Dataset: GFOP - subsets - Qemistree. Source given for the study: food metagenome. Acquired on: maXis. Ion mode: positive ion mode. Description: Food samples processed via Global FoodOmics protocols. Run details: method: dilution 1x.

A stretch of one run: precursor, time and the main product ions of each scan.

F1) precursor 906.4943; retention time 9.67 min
m/z = 104.1054,283.9998,303.9796,305.9793,306.9828,307.9811,599.4321,904.4691,906.4963
rel_int = 6,3,4,100,16,6,4,5,44

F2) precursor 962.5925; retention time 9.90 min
m/z = 681.3422,682.3512,683.3624,684.3652,799.5271,962.5914
rel_int = 5,2,4,1,1,100

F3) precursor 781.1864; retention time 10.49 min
m/z = 124.9977,184.0720,185.0759,207.9961,299.0605,355.0700,356.0698,357.0657,778.5406,781.1896
rel_int = 1,100,4,2,1,2,2,1,1,21

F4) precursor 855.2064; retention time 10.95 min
m/z = 149.0408,223.0656,224.0639,225.0557,281.0522,282.0484,299.0604,300.0635,301.0575,355.0681,356.0705,357.0656,358.0637,359.0257,360.0271,361.0224,371.1028,372.1061,373.1017,429.0943,430.0844,431.0884,855.2064
rel_int = 3,7,4,3,4,3,8,4,6,19,16,17,4,10,6,7,5,8,5,4,3,4,100

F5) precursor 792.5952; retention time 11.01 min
m/z = 482.3075,792.5970
rel_int = 1,100

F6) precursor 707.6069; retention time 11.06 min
m/z = 203.0497,705.5493,705.5953,707.6057
rel_int = 1,1,1,100

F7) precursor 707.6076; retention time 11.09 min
m/z = 203.0507,239.2330,705.5906,707.6065
rel_int = 1,1,4,100

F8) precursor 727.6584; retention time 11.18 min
m/z = 148.9969,599.5046,603.5278,685.4298,686.4360,727.6562
rel_int = 3,3,4,9,9,100

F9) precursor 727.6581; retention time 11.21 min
m/z = 603.5303,685.4377,686.4413,727.6592
rel_int = 4,6,4,100

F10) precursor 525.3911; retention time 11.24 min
m/z = 298.3451,522.5975,523.6016,525.3925
rel_int = 5,100,62,21

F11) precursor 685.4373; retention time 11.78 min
m/z = 685.4368
rel_int = 100

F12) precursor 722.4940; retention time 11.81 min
m/z = 439.2050,495.2638,496.2699,551.3283,552.3324,607.3917,608.3953,663.4550,664.4532,685.4362,686.4382
rel_int = 2,9,3,12,3,10,4,8,3,100,23

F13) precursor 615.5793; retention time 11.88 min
m/z = 215.9984,615.5800
rel_int = 2,100

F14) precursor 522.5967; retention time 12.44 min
m/z = 173.9852,215.9962,522.6000
rel_int = 12,4,100

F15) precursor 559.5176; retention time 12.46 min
m/z = 152.9616,216.0004,295.8992,559.5182
rel_int = 4,5,5,100

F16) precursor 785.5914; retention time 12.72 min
m/z = 124.0865,467.4093,468.4085,489.3863,490.3996,495.4430,517.4278,717.6021,718.6071,719.6069,720.6034,783.0364
rel_int = 5,10,8,5,3,4,5,100,58,12,3,4

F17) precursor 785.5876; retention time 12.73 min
m/z = 124.0871,184.0729,467.4102,468.4228,489.3916,495.4425,517.4157,717.6025,718.6042,719.6033,783.0438,783.2922
rel_int = 6,8,14,6,8,7,5,100,52,13,4,6
